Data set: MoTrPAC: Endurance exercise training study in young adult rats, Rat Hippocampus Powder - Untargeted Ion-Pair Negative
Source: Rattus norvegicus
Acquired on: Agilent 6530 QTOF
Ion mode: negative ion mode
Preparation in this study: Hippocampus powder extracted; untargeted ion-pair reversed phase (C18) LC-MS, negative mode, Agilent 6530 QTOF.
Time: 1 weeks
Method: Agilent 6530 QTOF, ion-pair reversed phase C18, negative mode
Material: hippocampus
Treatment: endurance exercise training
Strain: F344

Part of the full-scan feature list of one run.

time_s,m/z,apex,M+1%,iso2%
1033,778.579,1.2e3,-,-
1033,862.574,9.1e2,-,-
1034,409.312,2.9e3,-,-
1034,763.543,1.5e3,-,-
1034,858.559,1.3e3,-,-
1034,832.555,1.2e3,-,-
1035,878.562,1.8e3,-,-
1036,472.346,2.4e3,-,-
1036,817.574,1.9e3,-,-
1036,784.545,1.1e3,-,-
1036,963.537,1.1e3,-,-
1036,1016.734,9.8e2,-,-
1037,813.601,1.1e3,-,-
1038,925.563,1.1e3,-,-
1038,1087.025,9.6e2,-,-
1039,762.529,2.4e3,-,-
1039,815.528,1.1e3,-,-
1040,1097.035,1.4e3,62,-
1040,850.537,1.1e3,-,-
1040,779.586,9.3e2,-,-
1041,879.534,1.1e3,-,-
1041,903.574,1.1e3,-,-
1041,1077.537,1.0e3,-,-
1041,1088.027,9.3e2,-,-
1042,1130.017,9.4e2,-,-
1043,762.562,2.5e3,-,-
1043,782.555,2.5e3,-,-
1043,820.604,2.5e3,-,-
1043,427.322,2.4e3,-,-
1044,814.596,1.0e3,-,-
1045,840.488,1.3e3,-,-
1046,704.573,4.2e3,-,-
1046,780.516,1.9e3,-,-
1046,850.580,1.5e3,-,-
1046,748.609,9.8e2,-,-
1047,917.560,1.5e3,-,-
1047,962.549,1.3e3,-,-
1049,705.577,2.8e3,-,-
